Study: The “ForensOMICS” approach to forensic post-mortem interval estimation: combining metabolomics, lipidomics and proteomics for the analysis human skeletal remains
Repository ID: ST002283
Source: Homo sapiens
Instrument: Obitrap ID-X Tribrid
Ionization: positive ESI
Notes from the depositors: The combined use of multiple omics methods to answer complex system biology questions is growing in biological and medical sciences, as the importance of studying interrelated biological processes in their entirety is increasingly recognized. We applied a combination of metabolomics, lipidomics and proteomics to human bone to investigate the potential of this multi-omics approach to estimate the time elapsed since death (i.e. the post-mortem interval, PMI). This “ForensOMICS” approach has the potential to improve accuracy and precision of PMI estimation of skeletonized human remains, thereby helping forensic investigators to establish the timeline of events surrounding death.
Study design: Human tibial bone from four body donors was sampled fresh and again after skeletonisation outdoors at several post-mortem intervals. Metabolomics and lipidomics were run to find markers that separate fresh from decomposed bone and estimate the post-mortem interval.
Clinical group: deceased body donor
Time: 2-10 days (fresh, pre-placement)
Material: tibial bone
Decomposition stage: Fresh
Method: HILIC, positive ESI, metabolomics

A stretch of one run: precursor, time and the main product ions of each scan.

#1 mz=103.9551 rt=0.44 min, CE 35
58.0648(79),
62.9288(100),
64.0156(71)

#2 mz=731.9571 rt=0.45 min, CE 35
87.0440(25),
89.0599(100),
92.9050(13),
133.0863(42),
148.0465(15),
167.1339(13),
177.1126(41),
221.1385(19),
305.2804(14),
577.0858(14),
701.9553(14)

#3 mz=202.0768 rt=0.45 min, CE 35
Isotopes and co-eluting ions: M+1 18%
64.9929(4),
128.0182(3),
176.1729(3),
202.0768(100)

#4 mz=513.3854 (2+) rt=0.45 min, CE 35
102.7242(11),
105.8327(11),
108.5997(10),
114.7429(11),
115.3241(15),
133.0852(38),
136.0848(16),
154.4815(17),
173.4566(100),
173.4661(56),
178.1153(16),
221.1375(21),
259.6331(17),
447.7081(18),
533.2208(23)

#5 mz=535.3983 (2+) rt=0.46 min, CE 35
125.2803(31),
133.0852(97),
141.5150(35),
145.3423(30),
147.3197(34),
147.3369(31),
147.3461(54),
147.3562(70),
147.3658(55),
147.3750(48),
147.3833(35),
150.6570(31),
154.8752(33),
173.4615(100),
177.1115(65),
190.2274(35),
220.3108(44),
226.2051(37),
234.1311(36),
235.2330(39),
356.0422(42)

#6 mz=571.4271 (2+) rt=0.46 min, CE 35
119.0087(9),
123.9252(8),
130.5852(8),
132.9583(9),
133.0852(85),
134.0889(11),
134.8342(9),
150.0417(9),
163.3328(9),
173.4612(100),
177.1112(38),
190.6790(13),
192.8269(9),
199.6260(13),
203.8602(11),
204.9679(12),
212.6280(14),
221.1377(17),
221.2343(11),
221.6400(10),
283.1762(13),
314.7475(10),
316.3724(11),
326.5997(12),
343.0121(10),
359.4043(11),
460.5724(11),
606.4714(11)

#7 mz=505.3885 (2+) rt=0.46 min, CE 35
99.3647(7),
104.8427(7),
109.5856(8),
117.4216(9),
118.3133(9),
122.4820(9),
128.5591(13),
129.0061(10),
133.0853(36),
135.1085(9),
142.7384(9),
172.2274(11),
173.4604(100),
177.1113(17),
221.1374(14),
262.9757(12),
362.7226(20),
594.9313(15),
644.0188(14),
793.4655(15),
908.7753(16)

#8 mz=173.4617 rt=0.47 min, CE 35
52.2671(14),
55.5062(17),
55.8156(17),
57.2837(14),
60.8582(15),
68.9846(16),
98.3334(15),
101.2667(20),
105.3464(16),
106.5183(15),
112.2219(16),
119.6986(16),
127.4781(16),
130.4402(15),
130.4456(16),
173.4636(100)

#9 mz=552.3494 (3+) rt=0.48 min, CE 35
140.9003(25),
143.1032(22),
144.2163(21),
146.8046(23),
147.3317(24),
147.3397(31),
147.3477(32),
147.3566(57),
147.3659(45),
147.3736(37),
147.3826(27),
173.4607(49),
177.1115(79),
221.1370(33),
341.3364(29),
350.8068(29),
380.6905(27),
535.4558(100),
564.5096(27),
621.7969(27),
628.3939(30),
735.9192(33),
1238.2058(36)

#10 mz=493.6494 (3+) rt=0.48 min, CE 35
126.9311(27),
133.0852(100),
146.8974(30),
151.5472(29),
168.9536(28),
173.4557(36),
173.4630(67),
177.1113(93),
185.6224(26),
190.5631(28),
196.8931(30),
221.1363(68),
261.8662(31),
298.0508(32),
339.7445(36),
357.3077(33),
448.9024(34),
479.5923(39),
489.8047(44),
515.6858(41),
1371.3735(45),
1463.6903(36),
1471.5996(41)

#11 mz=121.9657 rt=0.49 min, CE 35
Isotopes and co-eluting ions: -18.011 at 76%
80.0491(100),
85.9091(56)

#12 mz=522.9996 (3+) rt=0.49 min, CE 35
133.0852(100),
135.2443(12),
138.7229(15),
146.8331(12),
155.9594(14),
161.4245(16),
173.4544(26),
173.4636(89),
177.1115(44),
179.2932(14),
189.5769(15),
209.9006(16),
253.0570(16),
278.8194(17),
283.1734(19),
547.2693(17),
1113.1920(19),
1290.4895(21),
1321.6576(22)

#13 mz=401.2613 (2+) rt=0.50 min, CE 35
89.0592(13),
96.1361(7),
98.3275(6),
99.1791(7),
102.3478(7),
105.3992(7),
115.4348(8),
127.9841(10),
130.6292(9),
133.0852(18),
149.9324(10),
173.4599(100),
197.3213(11),
197.4175(12),
218.0870(12),
234.7289(13),
241.3721(11),
292.7553(13),
295.0725(12),
325.9715(12),
342.3104(12),
345.2852(13),
473.2382(13),
526.8250(14),
538.0595(12),
744.7850(13)

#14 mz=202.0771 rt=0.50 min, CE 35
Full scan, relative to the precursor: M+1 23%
57.9209(3),
118.0285(3),
122.9834(3),
131.8700(3),
139.1857(4),
202.0770(100)

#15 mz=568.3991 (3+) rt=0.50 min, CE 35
165.7155(10),
173.4615(100),
177.1115(20),
181.9907(8),
191.4867(10),
206.3349(9),
248.8822(11),
283.1732(11),
342.1099(10),
390.5935(11),
459.9985(11),
551.4485(27),
866.5189(11)

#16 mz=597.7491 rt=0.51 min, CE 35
83.9986(31),
89.0592(100),
101.8813(26),
133.0852(78),
185.1603(28),
227.0618(29),
242.2902(28),
296.7644(29),
388.7646(34)

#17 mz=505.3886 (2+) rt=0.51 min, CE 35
106.5106(7),
108.7941(8),
112.9805(7),
115.7016(7),
124.0570(8),
133.0852(100),
138.6106(9),
168.2602(10),
173.4548(38),
173.4641(81),
177.1113(42),
182.4462(12),
189.4997(14),
216.5289(12),
221.1379(29),
221.4509(10),
229.4124(11),
261.4226(15),
291.1789(14),
362.2218(42),
362.7238(13),
547.3312(15),
573.1899(14),
749.5168(12)

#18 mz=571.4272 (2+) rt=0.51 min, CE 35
117.0904(11),
121.4106(8),
123.2156(8),
133.0852(71),
155.5372(10),
173.4541(20),
173.4629(100),
177.1111(44),
209.7236(11),
221.1372(15),
327.0050(15),
366.0774(11),
428.7630(14),
461.5776(13),
472.3446(13),
563.4124(14),
905.6813(16)

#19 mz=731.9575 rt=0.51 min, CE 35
87.0440(31),
89.0598(100),
133.0862(75),
177.1125(29),
242.0182(18),
339.7618(15),
393.3956(16),
490.2408(15),
549.4807(14)

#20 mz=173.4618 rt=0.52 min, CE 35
57.0317(99),
76.9533(100),
85.0194(89),
151.0301(87)

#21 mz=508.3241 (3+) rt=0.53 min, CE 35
129.6941(7),
133.0852(61),
173.4616(100),
177.1113(21),
199.1245(15),
224.4584(10),
239.1484(16),
242.3183(11),
298.8498(10),
445.6517(11),
452.9536(9),
491.4286(58),
641.6993(13),
873.9979(12),
1044.9580(12),
1095.3451(12)

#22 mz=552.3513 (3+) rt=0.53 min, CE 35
172.6440(10),
173.4599(100),
177.0135(9),
177.1115(22),
194.0038(9),
199.1250(14),
268.7061(11),
367.1359(10),
451.1300(13),
535.4544(48),
728.8098(11),
1130.7209(12),
1395.3379(12)

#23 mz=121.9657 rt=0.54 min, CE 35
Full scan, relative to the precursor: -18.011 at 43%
94.0645(100),
95.0484(79),
108.1025(68)

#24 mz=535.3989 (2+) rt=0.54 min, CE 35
106.7327(20),
110.0755(21),
120.1728(23),
126.5727(24),
127.2196(25),
133.0852(94),
153.5712(32),
163.8104(30),
173.4587(100),
177.1114(80),
241.2037(36),
316.7442(32),
322.8444(35),
385.3251(40),
385.3576(36),
408.7801(58),
444.2982(38),
528.2329(35),
638.6624(39),
703.1257(40),
710.8921(48),
898.8309(38),
972.1043(47)

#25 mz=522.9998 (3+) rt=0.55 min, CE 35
133.0852(41),
135.8444(8),
152.9058(9),
173.4535(17),
173.4628(100),
177.1114(24),
187.9451(10),
220.5251(9),
221.1369(21),
401.9186(13),
873.5604(13)

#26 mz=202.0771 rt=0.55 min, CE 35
78.0045(3),
102.0350(3),
202.0767(100)

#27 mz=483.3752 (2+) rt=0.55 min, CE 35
97.0685(5),
98.2406(6),
103.4488(7),
104.5403(6),
104.5706(5),
112.3786(8),
118.1669(8),
125.8925(8),
128.5173(8),
133.0852(29),
151.4816(8),
161.3262(9),
173.4567(100),
173.4664(44),
177.1113(16),
184.5464(8),
191.0099(9),
228.8897(10),
276.8729(12),
283.1741(15),
315.8469(10),
320.4427(11),
342.3413(10),
361.0971(11),
399.7840(12),
492.3526(12),
590.2707(11)

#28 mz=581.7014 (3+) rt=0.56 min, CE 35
143.0199(10),
165.8532(13),
173.4570(100),
173.4665(40),
177.1113(26),
177.2544(13),
193.8576(13),
206.9542(13),
221.1376(22),
246.0031(13),
319.5512(15),
501.4004(16),
794.8660(17),
988.3258(16),
1058.2306(18),
1430.5439(17),
1453.4941(20)

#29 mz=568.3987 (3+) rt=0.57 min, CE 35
141.1895(34),
147.3360(52),
147.3450(60),
147.3537(67),
147.3626(69),
147.3716(58),
147.3802(40),
157.4596(37),
161.7777(32),
161.8528(36),
173.4565(42),
173.4634(65),
173.9569(36),
177.1116(36),
184.2666(37),
207.6489(40),
263.4548(39),
295.6885(40),
313.3104(44),
313.4079(42),
322.7933(45),
545.5593(51),
551.4492(100),
621.4678(50),
645.7568(49),
1516.8940(45),
1650.2800(47),
1671.7439(47)

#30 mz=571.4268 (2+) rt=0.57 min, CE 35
114.1032(5),
119.0625(6),
127.3811(7),
133.0853(50),
151.3903(6),
167.2933(6),
173.4615(100),
175.0955(7),
177.1113(9),
187.7256(6),
195.5240(6),
199.1245(12),
221.1376(13),
229.6206(7),
268.6921(7),
292.8282(8),
697.4411(9)

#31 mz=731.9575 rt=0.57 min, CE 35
89.0571(24),
89.0598(83),
133.0862(100),
148.1535(24),
177.1123(41),
211.7903(21)

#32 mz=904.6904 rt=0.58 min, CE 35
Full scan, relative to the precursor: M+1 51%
123.0051(56),
133.0854(100),
155.8409(60),
164.8003(77),
189.2115(66),
213.1837(66),
238.0744(74),
484.1394(75)

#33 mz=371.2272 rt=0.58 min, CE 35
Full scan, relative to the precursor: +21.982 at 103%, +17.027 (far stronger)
89.0261(38),
89.0592(100),
114.9577(38),
121.0641(55),
216.7674(37),
254.2206(46),
268.2632(57)

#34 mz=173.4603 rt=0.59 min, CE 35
51.3238(16),
59.6353(14),
62.9939(15),
66.1874(15),
81.7561(16),
88.4628(14),
89.0332(14),
94.5909(17),
103.2324(15),
130.5989(17),
144.5878(16),
173.4584(100)

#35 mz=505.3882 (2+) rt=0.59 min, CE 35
111.8393(9),
123.1809(11),
124.3599(11),
130.3628(10),
130.9171(12),
133.0852(100),
135.1593(14),
139.0573(12),
144.4037(13),
147.8536(10),
173.4547(29),
173.4639(88),
177.1114(54),
178.3111(11),
178.3764(12),
199.1245(13),
199.6523(11),
205.1309(13),
214.1795(13),
221.1377(30),
265.3187(15),
362.2208(43),
367.0341(17),
427.6846(14),
496.8754(19),
508.9314(18),
547.3290(24),
647.8113(15)

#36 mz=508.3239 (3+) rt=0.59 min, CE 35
133.0852(35),
136.8535(8),
142.4823(7),
144.0367(8),
145.7456(8),
160.3534(9),
173.4596(100),
177.1116(11),
234.2298(10),
242.9253(9),
275.2174(10),
277.2271(9),
491.4293(39),
492.4317(13),
496.2801(10),
501.1418(11),
570.7803(12),
666.7815(12),
814.3071(12),
869.4147(10),
875.3743(11),
989.3182(14),
1081.7577(11),
1167.0548(13),
1474.5980(12)

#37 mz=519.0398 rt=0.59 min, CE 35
89.0592(100),
93.8774(37),
128.8270(29),
133.0852(60),
246.8399(33),
279.1046(33),
330.9059(39)

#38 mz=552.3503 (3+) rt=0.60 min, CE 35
138.0635(26),
151.1128(25),
151.1206(24),
155.5520(29),
173.4612(100),
177.1112(66),
195.3024(30),
199.1248(42),
204.7947(32),
219.3111(29),
221.1381(40),
283.1739(28),
288.7775(34),
511.7861(32),
535.4550(94),
675.7261(36),
1618.7990(36)

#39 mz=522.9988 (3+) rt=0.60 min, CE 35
133.0852(45),
148.5442(8),
152.2853(9),
152.4558(8),
154.0591(7),
154.8350(9),
173.4617(100),
177.1113(19),
181.8920(9),
185.1145(8),
196.6533(10),
199.1266(9),
256.9546(11),
289.3908(9),
347.8618(11),
411.0204(11),
752.9511(13),
1087.7604(12)

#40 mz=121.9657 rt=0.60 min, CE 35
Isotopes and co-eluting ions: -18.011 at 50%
93.0568(100),
94.0646(97)

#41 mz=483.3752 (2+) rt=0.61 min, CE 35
102.0668(33),
104.1274(21),
107.0561(23),
117.0905(24),
123.5289(26),
133.0852(96),
173.4551(67),
173.4636(100),
174.9642(29),
177.1114(37),
199.1249(33),
201.1998(32),
202.1827(28),
204.8667(32),
217.5589(33),
221.1366(40),
232.3848(34),
239.1491(29),
243.1506(39),
246.9605(32),
346.5303(39),
557.1451(36),
563.4023(37),
703.7743(35)

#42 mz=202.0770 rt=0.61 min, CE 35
61.9219(3),
168.8879(3),
202.0769(100)

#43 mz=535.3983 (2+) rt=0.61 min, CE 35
116.8332(20),
117.0906(26),
119.7900(21),
121.1152(19),
126.1313(18),
133.0852(100),
135.1067(21),
147.3342(19),
147.3450(17),
147.3547(53),
147.3626(40),
147.3739(31),
147.3841(21),
147.3923(19),
148.0865(23),
153.3703(19),
158.3693(20),
162.8539(26),
165.9996(23),
170.2770(21),
173.4589(54),
177.1113(41),
179.3031(23),
190.9132(28),
197.0359(22),
221.6384(31),
280.7159(23),
872.6096(33)

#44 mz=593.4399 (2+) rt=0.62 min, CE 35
114.8867(7),
115.6124(7),
121.0228(7),
125.1030(7),
132.7083(8),
133.0851(34),
133.0905(9),
133.7645(9),
141.9405(9),
152.7126(9),
156.7828(10),
161.9340(10),
173.4580(100),
177.1112(19),
221.1376(12),
231.0647(10),
252.7439(11),
455.1489(12),
459.7885(12)

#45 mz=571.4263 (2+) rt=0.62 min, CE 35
111.1937(8),
112.1808(9),
116.7658(10),
124.0347(9),
127.7652(10),
128.8567(10),
129.0659(10),
131.0302(10),
133.0852(75),
136.0834(9),
148.6382(12),
173.4586(100),
173.4696(24),
177.1113(30),
226.9746(14),
280.8310(16),
290.2404(14),
347.1165(14),
423.7296(16),
461.3847(15),
492.4084(14),
563.4179(22),
598.1471(14),
914.2862(15),
968.9529(17),
1036.5989(14),
1041.5278(16)

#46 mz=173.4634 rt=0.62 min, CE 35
63.0448(89),
84.8643(73),
110.9424(100),
113.0354(88)

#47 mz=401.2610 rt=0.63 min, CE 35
89.0592(100),
89.9394(27),
96.1336(30),
129.9575(31),
133.0852(68),
190.1029(36),
224.9573(30)

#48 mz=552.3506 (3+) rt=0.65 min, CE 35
143.1391(7),
152.8032(8),
159.3778(7),
164.6491(10),
170.2402(8),
173.4582(100),
173.4666(25),
177.1112(21),
199.1246(13),
221.1385(12),
224.0531(10),
242.0925(9),
284.6709(10),
350.3063(10),
395.5794(11),
480.0017(13),
526.2448(11),
535.4557(42),
897.8928(12),
1117.2368(13)

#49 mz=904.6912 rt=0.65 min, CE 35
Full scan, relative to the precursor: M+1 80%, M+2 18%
97.0783(46),
103.0884(51),
130.9142(71),
133.0854(100),
140.9089(77),
170.0577(72),
184.0689(91),
188.8625(70),
287.1854(88),
348.7409(93),
452.7304(87)

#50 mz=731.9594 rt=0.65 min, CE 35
87.0440(18),
89.0598(100),
90.1242(17),
133.0863(57),
177.1121(29),
193.1208(15),
526.5541(15),
697.5804(15)

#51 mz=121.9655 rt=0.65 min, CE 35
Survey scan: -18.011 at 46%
94.0645(100),
107.0723(78)
